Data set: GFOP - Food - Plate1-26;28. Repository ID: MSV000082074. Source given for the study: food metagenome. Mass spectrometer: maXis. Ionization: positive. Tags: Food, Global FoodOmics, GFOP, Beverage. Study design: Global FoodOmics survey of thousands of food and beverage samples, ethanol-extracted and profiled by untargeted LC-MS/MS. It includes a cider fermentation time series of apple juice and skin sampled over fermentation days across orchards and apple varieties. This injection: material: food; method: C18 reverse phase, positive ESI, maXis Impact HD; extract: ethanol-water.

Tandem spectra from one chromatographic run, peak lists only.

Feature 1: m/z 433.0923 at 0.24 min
s (30-100%): m/z 365.106,203.052
m (5-30%): m/z 367.107,366.108,185.042
w (0-5%): m/z 267.045,204.058,177.012

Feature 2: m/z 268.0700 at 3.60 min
s (30-100%): m/z 157.049,133.049
m (5-30%): m/z 158.053,157.017,143.004,139.003,129.017,120.006,115.039,111.005

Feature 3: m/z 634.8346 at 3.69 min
s (30-100%): m/z 633.140,347.095
m (5-30%): m/z 622.030,348.096
w (0-5%): m/z 633.006,309.036,287.054,185.040,86.096

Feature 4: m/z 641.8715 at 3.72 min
s (30-100%): m/z 244.128
m (5-30%): m/z 245.131,227.101,201.122,173.128,147.076
w (0-5%): m/z 503.245,216.132,216.098,129.101

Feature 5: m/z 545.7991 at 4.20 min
s (30-100%): m/z 351.201,326.171,245.127,227.102,217.132
m (5-30%): m/z 460.748,450.271,204.133,199.105,143.119

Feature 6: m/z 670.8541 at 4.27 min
s (30-100%): m/z 634.331,300.192,270.119,201.122,173.127
m (5-30%): m/z 635.332,623.033,337.220,217.132,136.075

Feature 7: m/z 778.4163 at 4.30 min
s (30-100%): m/z 778.418,421.171,292.129,181.097,136.076
m (5-30%): m/z 769.434,568.840,568.331,275.104,169.134

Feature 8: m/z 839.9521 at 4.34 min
s (30-100%): m/z 244.130
m (5-30%): m/z 839.950,652.845,652.345,245.130,217.134,213.158,185.164,147.076,136.074

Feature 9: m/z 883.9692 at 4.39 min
s (30-100%): m/z 300.192,244.130,201.122
m (5-30%): m/z 883.974,816.431,652.838,652.352,301.193,245.131,173.128

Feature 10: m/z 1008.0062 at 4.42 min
s (30-100%): m/z 1008.004,415.235
m (5-30%): m/z 950.963,535.322,422.243,416.237,325.186,212.104,211.144,183.150

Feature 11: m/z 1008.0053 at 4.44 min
s (30-100%): m/z 1008.005,415.236
m (5-30%): m/z 535.329,422.237,416.235,365.110,325.187,212.104,211.142,183.148

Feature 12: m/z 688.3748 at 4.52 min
s (30-100%): m/z 437.205,409.207,338.135,169.134
m (5-30%): m/z 550.289,438.207,339.141,241.084,197.128,116.071

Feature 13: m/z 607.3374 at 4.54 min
s (30-100%): m/z 230.114
m (5-30%): m/z 365.221,337.223,252.134,245.127,213.160,185.164,183.148,155.083,136.076

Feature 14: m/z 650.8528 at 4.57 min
s (30-100%): m/z 230.114,201.124
m (5-30%): m/z 594.327,365.222,337.225,300.193,231.117,213.088,183.148,173.129

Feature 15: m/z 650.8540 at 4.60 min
s (30-100%): m/z 337.225,230.114,201.124,173.129
m (5-30%): m/z 365.222,300.193,231.117,213.089,183.148,155.082

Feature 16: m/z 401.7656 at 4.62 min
s (30-100%): m/z 364.236,251.151,229.155,223.157,166.061
m (5-30%): m/z 376.197,252.153,234.124,110.070,70.067

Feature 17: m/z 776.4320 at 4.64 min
s (30-100%): m/z 245.114
m (5-30%): m/z 726.426,725.421,626.358,583.328,455.269,395.269,331.163,296.197,230.114

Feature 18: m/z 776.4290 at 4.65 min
s (30-100%): m/z 583.327,245.113
m (5-30%): m/z 725.427,626.357,584.332,455.267,342.181,331.167,246.113,230.115

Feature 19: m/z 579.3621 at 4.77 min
s (30-100%): m/z 478.285,365.198,260.162,147.077,130.050
m (5-30%): m/z 393.243,366.198,347.186,211.144,110.072

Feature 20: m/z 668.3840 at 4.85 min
s (30-100%): m/z 622.035,245.114
m (5-30%): m/z 623.037,246.117
w (0-5%): m/z 560.269,540.015,325.214,247.126,217.138,70.067

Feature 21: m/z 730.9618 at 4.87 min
s (30-100%): m/z 730.961,616.381,615.879,197.130,169.134
m (5-30%): m/z 672.422,559.838,559.337,510.811,231.173

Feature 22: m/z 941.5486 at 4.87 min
s (30-100%): m/z 941.548,421.178,292.132
m (5-30%): m/z 825.964,731.464,730.961,730.387,441.313,181.099,136.077

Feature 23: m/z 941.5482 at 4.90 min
s (30-100%): m/z 941.548,421.177,292.132,181.099,136.077
m (5-30%): m/z 731.464,730.962,730.388,441.313,231.172

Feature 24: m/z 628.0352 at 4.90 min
s (30-100%): m/z 421.177,292.132,231.172,181.099,136.077,86.098
m (5-30%): m/z 275.105,197.131,169.135,118.088

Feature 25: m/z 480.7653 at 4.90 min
s (30-100%): m/z 136.077
m (5-30%): m/z 457.739,338.137,292.132,275.104,181.100,169.136,147.048,119.050,70.066

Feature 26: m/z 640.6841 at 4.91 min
s (30-100%): m/z 136.077
m (5-30%): m/z 421.176,293.136,292.131,275.103,181.099,169.135,147.045,137.081,119.051

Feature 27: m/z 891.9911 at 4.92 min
s (30-100%): m/z 726.433,725.428,707.419,583.331,475.229,331.165,326.176,296.201,230.116,227.105

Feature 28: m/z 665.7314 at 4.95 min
s (30-100%): m/z 622.035
m (5-30%): m/z 623.041,540.010,277.159,258.113,249.163,231.174,197.132,136.077,86.097

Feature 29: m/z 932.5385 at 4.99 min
s (30-100%): m/z 932.541,801.443,688.357,541.285,470.249,339.207
m (5-30%): m/z 802.443,542.296,410.248,342.191

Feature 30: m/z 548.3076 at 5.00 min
s (30-100%): m/z 541.286,470.249,410.246,342.189,339.208,182.083,165.057,136.077,120.083,86.098

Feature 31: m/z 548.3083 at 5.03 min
s (30-100%): m/z 541.291,410.248,342.190,339.207,182.084,165.057,136.077,120.083,86.098
m (5-30%): m/z 183.152

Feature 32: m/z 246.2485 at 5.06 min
s (30-100%): m/z 246.249
m (5-30%): m/z 228.237,106.088,88.079
w (0-5%): m/z 202.222

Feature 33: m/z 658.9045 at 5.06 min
s (30-100%): m/z 574.386,364.242,292.136,251.156,211.149,205.101,188.074,183.154
m (5-30%): m/z 376.209,324.235

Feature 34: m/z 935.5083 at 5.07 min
s (30-100%): m/z 341.191
m (5-30%): m/z 821.429,708.349,526.281,488.262,395.240,342.195,296.168,245.139,244.136

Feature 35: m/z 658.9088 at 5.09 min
s (30-100%): m/z 574.388,364.244,292.137,251.157,211.150,205.103,188.075
m (5-30%): m/z 324.238,183.154,159.096

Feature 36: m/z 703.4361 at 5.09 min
s (30-100%): m/z 647.361,421.184,292.139,231.177,227.181,199.185,181.102,169.138,136.079,86.099

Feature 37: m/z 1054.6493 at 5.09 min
s (30-100%): m/z 1054.648,647.359,441.321,421.185,292.136,227.181,136.079
m (5-30%): m/z 648.360,518.313,199.186

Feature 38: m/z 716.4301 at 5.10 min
s (30-100%): m/z 688.434,478.290,393.248,365.204,292.139,211.148,205.102,188.075
m (5-30%): m/z 242.156,183.154

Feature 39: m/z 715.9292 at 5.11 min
s (30-100%): m/z 688.429,478.291,393.248,365.201,292.135,211.147,205.102,188.075
m (5-30%): m/z 479.292,402.187

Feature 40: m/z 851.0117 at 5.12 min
s (30-100%): m/z 550.300,441.318,437.215,409.218,338.143,231.176,169.137
m (5-30%): m/z 438.218,211.149,183.153

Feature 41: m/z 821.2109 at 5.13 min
s (30-100%): m/z 364.243,341.189,251.156,244.134
m (5-30%): m/z 365.244,342.193,245.136,234.127,223.160,120.083

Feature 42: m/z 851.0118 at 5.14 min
s (30-100%): m/z 550.301,441.318,437.215,409.219,338.143,231.176,211.149,169.137
m (5-30%): m/z 438.218,183.153

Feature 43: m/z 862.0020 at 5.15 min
s (30-100%): m/z 862.001
m (5-30%): m/z 550.299,441.319,438.216,437.214,409.218,338.142,231.174,169.137
w (0-5%): m/z 183.153

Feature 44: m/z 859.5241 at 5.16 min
s (30-100%): m/z 812.469,742.463,550.298,441.318,438.214,437.215,409.217,338.141,231.177,169.137

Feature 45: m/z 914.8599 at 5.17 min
s (30-100%): m/z 653.379,584.340,583.338,475.234,455.278,453.257,342.189,340.169,326.180,227.107

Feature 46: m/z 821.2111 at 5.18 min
s (30-100%): m/z 364.244,341.190,251.157,244.136
m (5-30%): m/z 395.236,342.194,252.156,234.128,166.065,120.084

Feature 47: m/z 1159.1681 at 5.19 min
s (30-100%): m/z 1057.570,583.338,475.233,227.109
m (5-30%): m/z 1059.575,1058.574,638.369,584.341,476.238,326.178

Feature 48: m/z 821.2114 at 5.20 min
s (30-100%): m/z 364.244,341.190,251.155,244.137
m (5-30%): m/z 395.239,342.192,245.136,223.161,147.078,120.084

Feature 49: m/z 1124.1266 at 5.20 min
s (30-100%): m/z 1057.559,638.368,584.344,583.339,475.234,326.179,227.107
m (5-30%): m/z 1058.571,476.237,455.277

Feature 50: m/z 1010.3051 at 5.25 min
s (30-100%): m/z 640.381,491.273,392.203,323.179
m (5-30%): m/z 641.388,583.340,475.235,410.214,300.199,120.082

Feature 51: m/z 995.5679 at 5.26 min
s (30-100%): m/z 638.364,584.346,583.337,475.233,455.275,326.180,227.108,213.166
m (5-30%): m/z 945.036,944.525

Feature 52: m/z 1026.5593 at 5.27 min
s (30-100%): m/z 300.199,201.127,173.133
m (5-30%): m/z 710.045,475.232,463.268,340.168,301.202,255.176,227.108

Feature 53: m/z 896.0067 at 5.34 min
s (30-100%): m/z 640.382,392.204,364.243,251.156
m (5-30%): m/z 641.390,491.276,410.211,323.176,212.145,120.083

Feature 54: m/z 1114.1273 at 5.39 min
s (30-100%): m/z 1057.563,891.479,728.410,583.338,475.234,326.178,227.107
m (5-30%): m/z 584.341,476.236,455.277

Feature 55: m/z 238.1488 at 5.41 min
s (30-100%): m/z 178.126
m (5-30%): m/z 238.146,179.129,150.130,149.079,148.078,137.100,136.115,109.067,94.068

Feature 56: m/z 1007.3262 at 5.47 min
s (30-100%): m/z 583.339,475.236,455.275,453.256,340.169,326.175,300.198,227.108,201.127
m (5-30%): m/z 584.341

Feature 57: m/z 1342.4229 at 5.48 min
s (30-100%): m/z 1057.564,583.338,475.233,227.107
m (5-30%): m/z 1058.571,1032.636,638.365,584.341,476.235,326.180

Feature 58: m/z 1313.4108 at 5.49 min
s (30-100%): m/z 1057.566,584.341,583.342,475.231,326.179
m (5-30%): m/z 1032.634,638.367,476.237,340.171,227.108

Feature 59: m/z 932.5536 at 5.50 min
s (30-100%): m/z 914.540,801.450,667.863,441.318,292.136,258.115,231.176,197.133,169.137,136.078

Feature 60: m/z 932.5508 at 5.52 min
s (30-100%): m/z 914.538,801.448,667.861,441.317,292.136,258.114,231.175,197.132,169.137,136.078

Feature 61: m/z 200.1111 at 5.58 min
s (30-100%): m/z 200.110,109.054
m (5-30%): m/z 198.093,185.086,182.106,110.059,108.047,107.074,106.067,79.058

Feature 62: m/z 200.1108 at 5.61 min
s (30-100%): m/z 109.055
m (5-30%): m/z 200.111,185.085,108.048,107.075,106.066
w (0-5%): m/z 198.094,168.085,130.068,81.035

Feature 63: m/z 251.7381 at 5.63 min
s (30-100%): m/z 133.068
m (5-30%): m/z 209.154,134.072,105.072
w (0-5%): m/z 235.169

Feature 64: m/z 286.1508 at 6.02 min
s (30-100%): m/z 201.058
m (5-30%): m/z 286.149,202.063,173.061,171.048,143.053,135.046,115.055
w (0-5%): m/z 159.049,136.050

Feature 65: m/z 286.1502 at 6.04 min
s (30-100%): m/z 201.058,135.047
m (5-30%): m/z 286.151,202.060,173.063,171.048,143.052,115.056
w (0-5%): m/z 159.045,116.059

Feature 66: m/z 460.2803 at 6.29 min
s (30-100%): m/z 135.083,119.087
m (5-30%): m/z 415.217,133.067,120.091,107.087

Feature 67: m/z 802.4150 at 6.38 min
s (30-100%): m/z 337.280
m (5-30%): m/z 556.312,466.137,339.293,338.285,268.066,250.050,220.040,188.095
w (0-5%): m/z 152.069

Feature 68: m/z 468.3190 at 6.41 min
s (30-100%): m/z 184.077
m (5-30%): m/z 468.319,285.248,185.081,125.002,104.109
w (0-5%): m/z 450.306,258.115,86.099

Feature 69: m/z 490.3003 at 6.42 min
s (30-100%): m/z 431.226,104.109
m (5-30%): m/z 490.301,432.228,285.247,146.984
w (0-5%): m/z 450.306,387.201,286.258,184.073

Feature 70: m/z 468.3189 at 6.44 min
s (30-100%): m/z 184.077
m (5-30%): m/z 468.319,285.249,125.003,104.109
w (0-5%): m/z 450.308,185.079,86.099

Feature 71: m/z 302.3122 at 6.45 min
s (30-100%): m/z 302.313
m (5-30%): m/z 284.298,88.077

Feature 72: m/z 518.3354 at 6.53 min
s (30-100%): m/z 184.076
m (5-30%): m/z 518.333,125.002,104.110
w (0-5%): m/z 185.076

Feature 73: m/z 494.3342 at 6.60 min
s (30-100%): m/z 184.076
m (5-30%): m/z 494.333,311.266,185.080,125.001,104.109
w (0-5%): m/z 476.324,258.117,86.099

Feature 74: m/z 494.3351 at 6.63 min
s (30-100%): m/z 184.076
m (5-30%): m/z 494.337,311.265,185.079,125.003,104.109,86.098
w (0-5%): m/z 477.329,476.327,258.114

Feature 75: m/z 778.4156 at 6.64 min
s (30-100%): m/z 533.317,532.315,313.281
m (5-30%): m/z 580.335,562.324,514.301,314.282,220.042,188.094,152.075

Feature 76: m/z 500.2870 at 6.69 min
s (30-100%): m/z 361.283,337.281
m (5-30%): m/z 457.241,362.285,338.284,203.183,164.012,133.104,120.967,119.088

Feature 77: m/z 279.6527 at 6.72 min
s (30-100%): m/z 184.076,125.002
m (5-30%): m/z 240.106,198.969,180.963,172.957,154.943,136.934,104.108,86.099

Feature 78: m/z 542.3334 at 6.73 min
s (30-100%): m/z 184.077
m (5-30%): m/z 483.259,337.282,146.985
w (0-5%): m/z 542.334,484.260,185.080,125.002,86.098

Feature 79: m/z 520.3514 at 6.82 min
s (30-100%): m/z 184.077
m (5-30%): m/z 520.352,185.080,125.002,104.109
w (0-5%): m/z 502.340,337.281,258.115,86.099

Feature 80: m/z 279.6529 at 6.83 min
s (30-100%): m/z 198.972,184.076,104.109
m (5-30%): m/z 216.981,190.965,180.961,133.068,125.001,112.994,86.099

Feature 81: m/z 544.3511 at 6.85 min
s (30-100%): m/z 184.077
m (5-30%): m/z 544.352,483.258,185.080,104.109,86.098
w (0-5%): m/z 526.335,484.260,146.985,125.000

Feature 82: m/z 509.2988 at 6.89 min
s (30-100%): m/z 338.285,337.281,184.076
m (5-30%): m/z 339.283,173.024,155.011,104.109,98.985,95.088,81.072

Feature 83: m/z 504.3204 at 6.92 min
s (30-100%): m/z 363.296
m (5-30%): m/z 364.299,184.077,109.102,107.087
w (0-5%): m/z 365.304,337.283,163.153,95.086,93.073

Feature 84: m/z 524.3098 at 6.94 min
s (30-100%): m/z 339.297
m (5-30%): m/z 387.299,356.301,341.305,340.300,191.088,184.076,173.024,95.088,83.087

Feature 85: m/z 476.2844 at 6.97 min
s (30-100%): m/z 433.242,313.280
m (5-30%): m/z 476.283,449.210,434.245,415.229,353.275,314.286,195.007
w (0-5%): m/z 120.967

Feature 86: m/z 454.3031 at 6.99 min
s (30-100%): m/z 313.281
m (5-30%): m/z 314.284,282.284
w (0-5%): m/z 315.287,283.287,239.241,155.014,98.986

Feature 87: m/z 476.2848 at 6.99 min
s (30-100%): m/z 433.243
m (5-30%): m/z 476.287,434.247,415.227,337.278,314.284,313.281,195.008
w (0-5%): m/z 354.274,120.969

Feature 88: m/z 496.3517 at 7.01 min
s (30-100%): m/z 184.077
m (5-30%): m/z 496.351,313.281,185.080,125.002,104.109
w (0-5%): m/z 478.340,258.116,86.099

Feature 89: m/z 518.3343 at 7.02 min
s (30-100%): m/z 459.259,104.109
m (5-30%): m/z 518.334,478.341,460.262,313.281,146.985
w (0-5%): m/z 314.283,184.078,86.099

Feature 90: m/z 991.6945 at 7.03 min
s (30-100%): m/z 496.352
m (5-30%): m/z 991.694,497.355,184.077,104.109
w (0-5%): m/z 498.357,478.341

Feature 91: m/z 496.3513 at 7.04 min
s (30-100%): m/z 184.077
m (5-30%): m/z 496.351,313.280,185.080,125.002,104.109
w (0-5%): m/z 478.340,258.115,86.099

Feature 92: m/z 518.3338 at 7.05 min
s (30-100%): m/z 459.259,184.077,104.109
m (5-30%): m/z 518.333,478.338,460.260,313.279,146.985,86.098
w (0-5%): m/z 125.000

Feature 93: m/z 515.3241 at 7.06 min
s (30-100%): m/z 459.257,184.076,104.110
m (5-30%): m/z 478.334,475.220,460.263,313.283,146.982
w (0-5%): m/z 515.331

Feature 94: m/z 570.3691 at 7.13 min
s (30-100%): m/z 184.076
m (5-30%): m/z 570.365,552.356,185.080,104.109
w (0-5%): m/z 258.116,125.002,86.099

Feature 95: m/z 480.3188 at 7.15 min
s (30-100%): m/z 339.296
m (5-30%): m/z 340.300,308.301
w (0-5%): m/z 341.302,309.303,265.257,216.066,155.012,121.102,95.087

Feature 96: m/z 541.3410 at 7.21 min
s (30-100%): m/z 539.332,485.273,104.109
m (5-30%): m/z 541.344,486.277,339.296,242.286,184.075,146.983,86.099

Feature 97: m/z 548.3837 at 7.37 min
s (30-100%): m/z 184.076
m (5-30%): m/z 548.382,530.369,185.079,104.108
w (0-5%): m/z 531.375,365.314,258.114,125.001,86.100

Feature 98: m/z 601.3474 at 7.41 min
s (30-100%): m/z 341.312
m (5-30%): m/z 342.313,155.013
w (0-5%): m/z 343.320,335.077,267.277,261.041,173.025,95.090

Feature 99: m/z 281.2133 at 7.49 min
s (30-100%): m/z 149.026
m (5-30%): m/z 228.985,227.081,210.969,190.967,172.956,154.944,150.027,136.929,121.030

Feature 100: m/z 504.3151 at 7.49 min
s (30-100%): m/z 461.272,341.311,281.213,164.012
m (5-30%): m/z 342.306,249.188,120.968

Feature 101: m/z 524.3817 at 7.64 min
s (30-100%): m/z 184.076
m (5-30%): m/z 524.381,506.370,185.079,125.002,104.109
w (0-5%): m/z 341.313,258.115,86.099

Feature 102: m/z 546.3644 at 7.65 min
s (30-100%): m/z 487.289,104.109
m (5-30%): m/z 546.363,506.373,488.293,341.312,146.984
w (0-5%): m/z 489.299,342.315,86.099

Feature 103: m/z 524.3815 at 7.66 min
s (30-100%): m/z 184.076
m (5-30%): m/z 524.381,185.079,125.002,104.109
w (0-5%): m/z 506.370,341.312,258.115,86.098

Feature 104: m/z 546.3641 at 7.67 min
s (30-100%): m/z 487.291
m (5-30%): m/z 546.364,488.292,353.314,341.311,291.238,247.212,184.078,146.983,104.109

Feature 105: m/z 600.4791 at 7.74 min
s (30-100%): m/z 415.260,177.114,133.089,89.061
m (5-30%): m/z 600.476,597.414,416.266,341.307,221.143,134.090

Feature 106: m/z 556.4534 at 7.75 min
s (30-100%): m/z 371.236,177.115,133.088,89.061
m (5-30%): m/z 556.461,372.241,327.208,239.155,178.117,134.091

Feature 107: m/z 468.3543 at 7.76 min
s (30-100%): m/z 283.178,177.114,133.088,89.061
m (5-30%): m/z 465.312,294.314,155.013,134.092,98.986

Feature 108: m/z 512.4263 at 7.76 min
s (30-100%): m/z 327.207,133.087,89.061
m (5-30%): m/z 451.263,341.313,328.206,283.179,239.151,177.117,134.093

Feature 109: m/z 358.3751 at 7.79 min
s (30-100%): m/z 358.375
m (5-30%): m/z 341.365,340.363,106.089,88.079

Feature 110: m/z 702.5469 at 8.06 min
s (30-100%): m/z 503.316,133.088,89.061
m (5-30%): m/z 702.544,504.318,221.141,184.078,177.114,175.095,131.072

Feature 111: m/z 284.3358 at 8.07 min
s (30-100%): m/z 284.336
m (5-30%): m/z 201.058,143.051

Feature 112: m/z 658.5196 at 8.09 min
s (30-100%): m/z 459.288,177.114,133.087,89.061
m (5-30%): m/z 658.525,460.293,339.256,232.115,221.143,134.089

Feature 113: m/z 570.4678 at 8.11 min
s (30-100%): m/z 371.234,133.088,89.061
m (5-30%): m/z 372.234,327.206,283.181,221.141,177.114,134.091
w (0-5%): m/z 178.120

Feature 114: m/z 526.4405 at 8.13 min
s (30-100%): m/z 327.206,177.114,133.087,89.061
m (5-30%): m/z 337.210,328.211,283.179,184.076,134.090,90.062

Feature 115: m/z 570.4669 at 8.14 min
s (30-100%): m/z 371.235,133.088,89.061
m (5-30%): m/z 337.207,327.206,177.111

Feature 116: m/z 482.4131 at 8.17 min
s (30-100%): m/z 283.180,177.117,133.087,89.061
m (5-30%): m/z 480.516,365.107,337.206,284.183,134.091

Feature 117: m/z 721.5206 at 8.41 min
s (30-100%): m/z 721.518
m (5-30%): m/z 184.077
w (0-5%): m/z 177.117

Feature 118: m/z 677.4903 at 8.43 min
s (30-100%): m/z 677.491
m (5-30%): m/z 184.075
w (0-5%): m/z 353.277,133.088
